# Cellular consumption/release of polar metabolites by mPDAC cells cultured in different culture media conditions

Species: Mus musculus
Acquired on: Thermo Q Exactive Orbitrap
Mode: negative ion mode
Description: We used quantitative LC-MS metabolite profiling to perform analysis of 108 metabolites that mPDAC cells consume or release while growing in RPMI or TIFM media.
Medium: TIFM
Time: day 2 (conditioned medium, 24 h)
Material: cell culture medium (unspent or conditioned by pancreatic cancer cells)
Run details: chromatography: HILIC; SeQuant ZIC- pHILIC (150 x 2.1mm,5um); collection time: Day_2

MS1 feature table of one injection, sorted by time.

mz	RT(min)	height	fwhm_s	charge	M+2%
71.014	11.39	2.4e5	6	-	-
523.382	11.39	4.8e4	17	-	-
87.592	11.39	2.7e4	17	-	-
88.769	11.39	2.1e4	7	-	-
314.908	11.41	2.0e5	28	-	-
133.025	11.41	1.8e5	10	-	-
133.027	11.41	1.8e5	13	-	-
159.484	11.41	1.1e5	14	-	-
423.925	11.41	9.2e4	6	-	-
352.917	11.41	6.4e4	17	-	-
159.543	11.41	5.7e4	16	-	-
730.765	11.41	5.5e4	8	-	-
195.016	11.41	5.2e4	7	-	-
506.358	11.41	4.9e4	4	-	-
350.358	11.41	4.4e4	17	-	-
364.948	11.41	4.3e4	7	-	-
245.160	11.41	4.2e4	16	-	-
119.313	11.41	3.9e4	16	-	-
261.029	11.41	3.9e4	12	-	-
107.594	11.41	3.8e4	12	-	-
221.007	11.41	3.8e4	14	-	-
81.553	11.41	3.1e4	16	-	-
96.133	11.41	3.0e4	12	-	-
99.418	11.41	2.8e4	11	-	-
93.443	11.41	2.7e4	16	-	-
103.899	11.41	2.7e4	12	-	-
115.932	11.41	2.6e4	12	-	-
81.197	11.41	2.6e4	20	-	-
71.795	11.41	2.6e4	17	-	-
74.843	11.41	2.4e4	10	-	-
86.409	11.41	2.4e4	22	-	-
89.206	11.41	2.3e4	18	-	-
74.215	11.41	2.3e4	12	-	-
279.037	11.43	2.0e5	8	-	-
267.038	11.43	1.8e5	11	-	-
87.009	11.43	9.3e4	18	-	-
278.041	11.43	7.7e4	7	-	-
865.168	11.43	6.5e4	7	-	-
365.016	11.43	5.2e4	11	-	-
523.371	11.43	4.8e4	20	-	-
350.365	11.43	4.3e4	17	-	-
532.844	11.43	4.1e4	14	-	-
92.470	11.43	4.0e4	13	-	-
216.295	11.43	4.0e4	14	-	-
144.137	11.43	3.8e4	11	-	-
264.923	11.43	3.6e4	13	-	-
411.494	11.43	3.6e4	19	-	-
469.734	11.43	3.5e4	17	-	-
384.520	11.43	3.5e4	13	-	-
165.602	11.43	3.4e4	11	-	-
301.906	11.43	3.3e4	11	-	-
197.527	11.43	3.3e4	18	-	-
687.958	11.43	3.3e4	11	-	-
128.692	11.43	3.3e4	17	-	-
104.004	11.43	3.1e4	34	-	-
184.705	11.43	3.1e4	16	-	-
121.884	11.43	2.9e4	12	-	-
94.328	11.43	2.9e4	10	-	-
162.539	11.43	2.7e4	22	-	-
119.946	11.43	2.5e4	18	-	-
72.690	11.43	2.2e4	16	-	-
274.027	11.45	1.9e5	8	-	-
308.994	11.45	8.4e4	8	-	-
662.394	11.45	5.5e4	19	-	-
188.416	11.45	4.6e4	14	-	-
271.320	11.45	4.3e4	13	-	-
74.025	11.45	4.2e4	16	-	-
250.851	11.45	4.2e4	12	-	-
356.865	11.45	4.1e4	21	-	-
211.733	11.45	3.6e4	11	-	-
192.245	11.45	3.6e4	16	-	-
85.180	11.45	3.2e4	8	-	-
340.995	11.45	3.1e4	8	-	-
109.795	11.45	3.1e4	16	-	-
94.773	11.45	3.1e4	11	-	-
237.872	11.45	3.0e4	18	-	-
115.603	11.45	2.8e4	16	-	-
117.436	11.45	2.8e4	19	-	-
74.203	11.45	2.1e4	10	-	-
159.012	11.47	5.1e4	12	-	-
753.661	11.47	4.2e4	8	-	-
454.842	11.47	4.0e4	22	-	-
294.403	11.47	3.9e4	13	-	-
384.525	11.47	3.1e4	20	-	-
115.936	11.47	3.0e4	11	-	-
108.137	11.47	3.0e4	16	-	-
287.175	11.47	2.9e4	16	-	-
85.174	11.47	2.4e4	6	-	-
357.002	11.49	2.1e5	19	-	-
96.978	11.49	1.3e5	24	-	-
423.942	11.49	7.4e4	11	-	-
434.867	11.49	5.9e4	19	-	-
271.051	11.49	5.7e4	10	-	-
865.182	11.49	5.4e4	8	-	-
159.425	11.49	4.9e4	17	-	-
396.995	11.49	4.5e4	11	-	-
256.743	11.49	4.3e4	16	-	-
378.889	11.49	4.3e4	10	-	-
168.752	11.49	3.9e4	16	-	-
115.000	11.49	3.5e4	8	-	-
104.413	11.49	3.4e4	7	-	-
88.799	11.49	2.9e4	17	-	-
79.106	11.49	2.8e4	16	-	-
105.986	11.49	2.6e4	17	-	-
97.521	11.49	2.6e4	19	-	-
90.031	11.49	2.6e4	23	-	-
113.025	11.51	2.6e4	38	-	-
308.971	11.53	2.3e5	18	-	-
320.070	11.53	1.1e5	7	-	-
296.059	11.53	7.2e4	10	-	-
315.960	11.53	6.8e4	14	-	-
198.920	11.53	3.6e4	6	-	-
85.250	11.53	3.2e4	13	-	-
130.088	11.53	2.8e4	11	-	-
238.912	11.53	2.6e4	27	-	-
272.949	11.55	1.8e5	20	-	-
387.013	11.55	1.3e5	10	-	-
325.080	11.55	6.9e4	7	-	-
299.018	11.55	6.0e4	13	-	-
320.970	11.55	4.7e4	13	-	-
394.037	11.55	4.2e4	8	-	-
94.994	11.55	3.4e4	19	-	-
151.027	11.55	2.5e4	15	-	-
236.905	11.57	9.7e4	23	-	-
336.890	11.57	7.5e4	16	-	-
183.056	11.57	4.2e4	12	-	-
416.969	11.57	4.1e4	11	-	-
256.919	11.57	3.6e4	16	-	-
152.048	11.57	3.0e4	13	-	-
586.758	11.57	2.0e4	11	-	-
394.935	11.59	6.9e4	15	-	-
283.032	11.59	6.1e4	13	-	-
362.999	11.59	4.1e4	11	-	-
312.985	11.59	3.4e4	18	-	-
142.052	11.59	3.2e4	52	-	-
430.871	11.59	2.4e4	7	-	-
355.013	11.61	1.1e5	12	-	-
146.011	11.61	5.0e4	11	-	-
412.860	11.61	3.4e4	13	-	-
296.872	11.61	2.9e4	16	-	-
350.904	11.63	1.4e5	17	1	-
361.010	11.63	6.5e4	16	-	-
285.021	11.63	5.9e4	13	-	-
198.993	11.63	3.8e4	8	-	-
74.025	11.63	2.8e4	13	-	-
438.988	11.63	2.5e4	7	-	-
393.947	11.63	2.1e4	24	-	-
332.893	11.65	1.8e5	17	1	-
313.972	11.65	1.1e5	23	-	-
306.982	11.65	1.0e5	22	-	-
255.915	11.65	6.9e4	17	-	-
256.912	11.65	4.4e4	19	-	-
91.031	11.65	3.3e4	13	-	-
391.949	11.65	3.1e4	18	-	-
488.849	11.65	2.5e4	13	-	-
410.871	11.67	1.0e5	15	1	-
392.860	11.67	8.3e4	12	-	-
374.850	11.67	7.7e4	13	-	-
580.104	11.67	6.8e4	12	-	-
274.874	11.67	5.7e4	16	-	-
358.890	11.67	3.2e4	15	-	-
316.880	11.67	3.2e4	17	-	-
470.838	11.67	3.0e4	12	-	-
335.104	11.67	2.5e4	13	-	-
111.010	11.67	2.5e4	7	-	-
76.971	11.69	1.3e5	11	-	-
392.946	11.69	1.1e5	28	-	-
315.882	11.69	5.3e4	15	1	-
294.883	11.69	4.2e4	19	-	-
240.550	11.69	3.8e4	18	-	-
104.036	11.69	3.4e4	29	-	-
122.026	11.69	2.7e4	8	-	-
235.994	11.71	1.1e5	33	-	-
318.982	11.71	6.2e4	27	-	-
368.915	11.71	3.6e4	13	-	-
412.029	11.71	3.3e4	11	-	-
260.894	11.71	3.1e4	21	-	-
428.882	11.71	2.9e4	12	-	-
176.953	11.71	2.7e4	17	-	-
132.869	11.71	2.1e4	18	-	-
372.861	11.71	2.0e4	8	-	-
482.106	11.73	1.3e5	17	1	-
390.872	11.73	7.9e4	19	1	-
356.901	11.73	6.5e4	33	-	-
158.945	11.73	5.7e4	63	-	-
94.972	11.73	2.4e4	24	-	-
96.974	11.73	2.3e4	6	-	-
256.238	11.73	2.3e4	40	-	-
338.890	11.73	2.1e4	30	-	-
408.883	11.75	1.9e5	17	-	-
753.655	11.75	2.4e4	6	-	-
154.983	11.75	2.4e4	13	-	-
434.880	11.75	2.4e4	27	-	-
582.849	11.75	2.2e4	11	-	-
384.960	11.77	9.0e4	21	-	-
175.948	11.77	8.8e4	28	-	-
136.025	11.77	5.4e4	10	-	-
342.932	11.77	5.4e4	16	-	-
108.030	11.77	2.6e4	25	-	-
159.542	11.77	2.2e4	25	-	-
156.938	11.77	2.2e4	18	-	-
331.904	11.79	1.0e5	18	-	-
504.871	11.79	7.2e4	38	1	23
235.915	11.79	4.0e4	39	-	-
410.957	11.79	3.9e4	22	-	-
486.860	11.79	3.8e4	18	-	-
174.939	11.79	2.0e4	22	-	-
253.926	11.81	1.5e5	38	1	-
332.901	11.81	7.3e4	36	-	-
176.945	11.81	5.8e4	25	-	-
409.882	11.81	3.5e4	18	-	-
176.022	11.81	3.2e4	11	-	-
470.923	11.81	2.9e4	17	-	-
74.025	11.81	2.9e4	17	-	-
199.474	11.81	2.6e4	18	-	-
272.934	11.81	2.6e4	18	-	-
143.109	11.81	2.0e4	50	-	-
76.971	11.83	1.5e5	11	-	-
254.923	11.83	1.1e5	39	-	-
241.003	11.83	6.9e4	28	-	-
350.912	11.83	6.3e4	34	-	-
282.965	11.83	6.1e4	23	-	-
329.142	11.83	4.7e4	12	-	-
195.074	11.83	3.9e4	16	-	-
271.937	11.83	3.8e4	17	-	-
131.047	11.83	2.4e4	61	-	-
260.912	11.83	2.1e4	17	-	-
313.893	11.85	5.0e4	19	-	-
332.979	11.85	4.2e4	24	-	-
113.050	11.85	2.1e4	45	-	-
166.977	11.87	3.2e4	8	-	-
637.937	11.87	2.6e4	17	-	-
606.228	11.87	2.1e4	12	-	-
240.007	11.87	2.0e4	24	-	-
212.038	11.89	6.6e4	12	-	-
195.994	11.89	4.6e4	16	-	-
203.058	11.89	4.2e4	16	-	-
78.958	11.89	2.5e4	28	-	-
334.982	11.89	2.3e4	10	-	-
145.052	11.89	2.0e4	62	-	-
265.975	11.92	5.6e4	19	-	-
469.048	11.92	2.8e4	16	-	-
116.036	11.92	2.6e4	49	-	-
263.964	11.92	2.5e4	16	-	-
94.984	11.94	4.7e4	24	-	-
94.994	11.94	3.9e4	23	-	-
588.947	11.94	3.4e4	17	-	-
393.047	11.94	2.5e4	11	-	-
160.963	11.94	2.4e4	13	-	-
273.015	11.94	2.1e4	8	-	-
567.027	11.94	2.0e4	17	-	-
275.937	11.94	2.0e4	17	-	-
414.981	11.96	1.7e5	15	1	-
436.932	11.96	9.4e4	21	-	-
523.061	11.96	9.0e4	13	1	-
180.054	11.96	8.1e4	11	-	-
365.944	11.96	6.0e4	13	-	-
287.965	11.96	5.1e4	15	-	-
234.961	11.96	5.1e4	7	-	-
277.966	11.96	3.8e4	56	-	-
435.070	11.96	3.1e4	8	-	-
306.079	11.96	2.4e4	10	-	-
147.050	11.96	2.3e4	52	-	-
349.004	11.96	2.1e4	8	-	-
357.002	11.98	1.7e5	15	1	-
154.976	11.98	1.6e5	12	-	-
244.954	11.98	9.8e4	11	-	-
447.066	11.98	7.6e4	15	-	-
444.918	11.98	7.5e4	8	-	-
445.019	11.98	5.9e4	11	-	-
416.969	11.98	5.7e4	15	-	-
232.954	11.98	4.8e4	15	-	-
519.056	11.98	4.1e4	8	-	-
685.118	11.98	3.3e4	8	-	-
310.932	11.98	2.9e4	11	-	-
343.953	11.98	2.9e4	19	-	-
545.043	11.98	2.9e4	13	-	-
300.981	11.98	2.1e4	17	-	-
328.943	11.98	2.0e4	8	-	-
510.969	12.00	2.1e5	16	1	11
288.962	12.00	2.1e5	12	-	-
358.954	12.00	1.9e5	19	1	-
226.944	12.00	1.8e5	13	-	-
156.983	12.00	8.6e4	12	-	-
113.056	12.00	7.3e4	51	-	-
418.921	12.00	6.2e4	19	-	-
378.985	12.00	4.7e4	13	-	-
281.007	12.00	3.2e4	13	-	-
150.080	12.00	2.5e4	27	-	-
522.895	12.00	2.1e4	12	-	-
366.940	12.02	2.2e5	15	1	9
492.958	12.02	4.1e4	18	-	-
265.045	12.02	3.4e4	16	-	-
128.998	12.02	2.8e4	36	-	-
184.978	12.02	2.6e4	13	-	-
291.972	12.02	2.6e4	17	-	-
514.909	12.02	2.5e4	25	-	-
160.951	12.02	2.0e4	36	-	-
137.026	12.04	7.6e4	15	-	-
239.142	12.06	6.6e4	61	-	-
94.994	12.06	4.7e4	8	-	-
94.990	12.06	3.1e4	8	-	-
94.972	12.06	2.2e4	13	-	-
334.960	12.08	2.0e4	8	-	-
80.917	12.10	5.3e4	49	-	-
125.025	12.10	3.5e4	45	-	-
505.870	12.10	2.3e4	8	-	-
209.032	12.10	2.1e4	10	-	-
410.880	12.10	2.0e4	15	-	-
252.886	12.12	1.7e5	51	-	-
275.091	12.12	1.5e5	13	1	-
276.105	12.12	1.1e5	15	-	-
350.097	12.12	5.8e4	12	-	-
140.073	12.12	2.6e4	42	-	-
523.375	12.12	2.1e4	15	-	-
76.971	12.14	1.7e5	17	-	-
135.946	12.14	1.4e5	22	-	-
78.919	12.14	5.9e4	38	-	-
311.171	12.14	3.7e4	19	-	-
119.000	12.14	2.9e4	17	-	-
485.138	12.14	2.3e4	36	-	-
255.884	12.14	2.0e4	39	-	-
254.884	12.16	1.8e5	50	-	-
221.033	12.16	1.5e5	32	-	-
195.908	12.16	8.7e4	51	-	-
137.942	12.16	5.4e4	28	-	-
334.102	12.16	4.9e4	58	-	-
122.010	12.16	3.8e4	6	-	-
325.187	12.16	3.8e4	27	-	-
154.064	12.16	2.9e4	35	-	-
192.913	12.16	2.8e4	38	-	-
137.988	12.16	2.5e4	53	-	-
176.953	12.16	2.1e4	16	-	-
125.901	12.16	2.0e4	18	-	-
330.864	12.18	4.0e4	38	-	-
188.094	12.18	3.9e4	28	-	-
142.918	12.18	3.6e4	41	-	-
260.894	12.18	2.6e4	18	-	-
553.742	12.18	2.6e4	9	-	-
499.153	12.18	2.4e4	24	-	-
371.872	12.18	2.2e4	29	-	-
227.131	12.18	2.0e4	45	-	-
336.901	12.20	1.0e5	39	-	-
414.880	12.20	4.8e4	21	1	-
474.178	12.20	4.2e4	13	-	-
332.862	12.20	4.2e4	25	-	-
314.890	12.20	2.8e4	28	-	-
474.846	12.20	2.7e4	33	-	-
270.105	12.20	2.4e4	7	-	-
196.931	12.22	2.3e4	62	-	-
233.926	12.24	6.0e4	33	-	-
286.914	12.24	4.7e4	16	-	-
273.885	12.24	3.0e4	58	-	-
320.899	12.24	2.7e4	22	-	-
253.886	12.24	2.6e4	47	-	-
362.061	12.24	2.6e4	19	-	-
220.938	12.24	2.4e4	38	-	-
236.931	12.24	2.2e4	12	-	-
310.012	12.24	2.1e4	15	-	-
170.998	12.26	1.8e5	67	-	-
298.120	12.26	7.9e4	13	-	-
149.010	12.26	4.2e4	13	-	-
231.943	12.26	3.7e4	13	-	-
209.936	12.26	3.3e4	17	-	-
350.864	12.26	3.2e4	38	-	-
335.905	12.26	3.0e4	24	-	-
288.911	12.26	2.2e4	18	-	-
208.936	12.28	2.5e5	29	-	-
210.933	12.28	9.4e4	30	-	-
115.005	12.28	7.7e4	5	-	-
234.923	12.28	4.5e4	13	-	-
140.920	12.28	3.6e4	39	-	-
238.130	12.28	3.1e4	50	-	-
162.962	12.28	2.9e4	13	-	-
91.041	12.28	2.9e4	30	-	-
194.050	12.28	2.2e4	11	-	-
302.003	12.28	2.1e4	34	-	-
212.061	12.30	1.5e5	15	-	-
297.975	12.30	3.4e4	23	-	-
523.382	12.32	2.2e4	15	-	-
96.978	12.34	2.1e5	62	-	-
205.037	12.34	6.9e4	13	-	-
115.005	12.34	6.8e4	25	-	-
224.918	12.34	4.1e4	36	-	-
342.940	12.34	3.8e4	17	-	-
201.967	12.34	3.0e4	18	-	-
166.968	12.34	2.5e4	15	-	-
418.921	12.36	2.2e5	13	1	11
226.944	12.36	1.8e5	15	-	-
496.899	12.36	8.1e4	15	1	-
147.041	12.36	5.1e4	17	-	-
166.984	12.36	3.7e4	6	-	-
709.130	12.36	2.6e4	13	-	-
478.888	12.38	3.7e4	10	-	-
138.981	12.38	2.7e4	6	-	-
400.911	12.40	1.4e5	13	1	-
148.966	12.40	8.9e4	12	-	-
240.075	12.40	7.4e4	25	-	-
323.932	12.40	6.7e4	13	-	-
169.987	12.40	5.8e4	12	-	-
